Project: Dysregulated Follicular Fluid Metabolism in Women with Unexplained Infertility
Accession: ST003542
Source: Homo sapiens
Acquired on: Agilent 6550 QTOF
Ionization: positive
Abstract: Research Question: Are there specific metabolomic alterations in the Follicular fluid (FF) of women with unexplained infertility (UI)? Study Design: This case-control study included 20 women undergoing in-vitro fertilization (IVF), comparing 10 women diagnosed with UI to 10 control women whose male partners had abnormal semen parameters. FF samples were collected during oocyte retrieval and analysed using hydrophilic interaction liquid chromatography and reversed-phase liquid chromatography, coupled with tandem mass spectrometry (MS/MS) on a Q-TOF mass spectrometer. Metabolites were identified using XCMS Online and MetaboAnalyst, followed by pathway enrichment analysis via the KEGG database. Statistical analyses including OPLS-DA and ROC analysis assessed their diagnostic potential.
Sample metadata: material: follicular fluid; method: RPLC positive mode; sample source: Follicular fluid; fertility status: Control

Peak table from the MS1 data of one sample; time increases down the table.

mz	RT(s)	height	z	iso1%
612.5509	752	4.0e3	-	-
540.5339	752	3.5e3	-	-
209.1185	752	2.9e3	-	-
833.7359	752	2.6e3	-	-
624.5519	752	2.4e3	-	-
704.5713	752	2.4e3	-	-
768.5831	752	2.3e3	-	-
416.2150	752	2.1e3	-	-
279.1568	756	1.1e4	-	-
539.5377	756	9.3e3	-	-
351.2040	756	5.4e3	-	-
121.0284	756	5.1e3	-	-
559.5140	756	4.8e3	-	-
195.0999	756	3.8e3	-	-
662.5672	756	3.8e3	-	-
493.4042	756	3.4e3	-	-
368.0845	756	3.4e3	-	-
738.6550	756	3.0e3	-	-
807.5667	756	2.6e3	-	-
150.0254	756	2.5e3	-	-
782.7170	760	9.0e3	-	-
758.6411	760	4.9e3	-	-
165.0895	760	3.8e3	-	-
658.5866	760	3.3e3	-	-
842.7190	760	2.9e3	-	-
544.3358	760	2.3e3	-	-
643.5639	760	2.2e3	-	-
598.5373	763	2.8e3	-	-
492.4010	767	9.6e3	-	-
100.0750	767	5.5e3	-	-
626.5680	767	3.2e3	-	-
465.3733	771	1.2e4	-	-
546.3953	771	4.0e3	-	-
798.7382	771	3.3e3	-	-
728.6506	771	2.5e3	-	-
745.6336	771	2.3e3	-	-
614.5663	775	7.7e3	1	48
642.5605	775	3.6e3	-	-
726.6527	775	3.2e3	-	-
714.6462	775	3.0e3	-	-
868.8139	775	2.5e3	-	-
754.6854	779	4.0e3	-	-
243.1728	779	2.9e3	-	-
701.5680	779	2.6e3	-	-
770.7060	779	2.2e3	-	-
976.8110	779	2.0e3	-	-
554.5552	779	1.9e3	-	-
423.3223	783	1.8e3	-	-
766.6863	786	5.0e3	-	-
461.2694	790	8.8e3	-	-
769.7050	790	5.8e3	-	-
780.7022	790	5.7e3	-	-
257.1879	790	3.3e3	-	-
838.7034	790	2.6e3	-	-
742.6734	790	2.5e3	-	-
702.5603	790	2.3e3	-	-
772.6545	794	4.1e3	-	-
438.3453	794	2.7e3	-	-
406.2769	794	2.7e3	-	-
570.4538	794	2.5e3	-	-
595.5976	794	2.3e3	-	-
923.8749	794	1.9e3	-	-
546.4547	794	1.9e3	-	-
420.2565	798	4.8e3	-	-
744.6283	798	4.4e3	-	-
672.5315	798	3.5e3	-	-
768.7017	802	1.1e4	-	-
882.8292	802	2.5e3	-	-
854.7337	802	2.4e3	-	-
327.2983	802	2.3e3	-	-
882.7534	802	1.9e3	-	-
478.2981	807	2.8e3	-	-
662.4784	807	2.3e3	-	-
752.6710	807	2.2e3	-	-
783.7201	810	4.6e3	-	-
949.8928	810	2.1e3	-	-
466.3773	815	2.7e3	-	-
568.5693	818	3.9e3	-	-
634.3765	818	2.9e3	-	-
482.4007	818	2.7e3	-	-
628.4937	818	2.4e3	-	-
338.2276	818	1.8e3	-	-
195.1213	822	2.7e3	-	-
397.1809	822	2.3e3	-	-
468.3868	822	2.0e3	-	-
435.2753	826	3.1e3	-	-
242.1273	826	3.1e3	-	-
778.6855	826	2.3e3	-	-
240.1791	826	2.1e3	-	-
113.1315	826	2.0e3	-	-
297.2137	831	7.1e3	-	-
328.2289	831	5.5e3	-	-
217.1036	831	3.2e3	-	-
179.0705	831	2.8e3	-	-
526.4287	831	2.7e3	-	-
871.7411	831	2.3e3	-	-
352.2311	835	2.4e3	-	-
250.1861	835	2.0e3	-	-
639.6539	839	6.8e3	-	-
730.6053	839	3.7e3	-	-
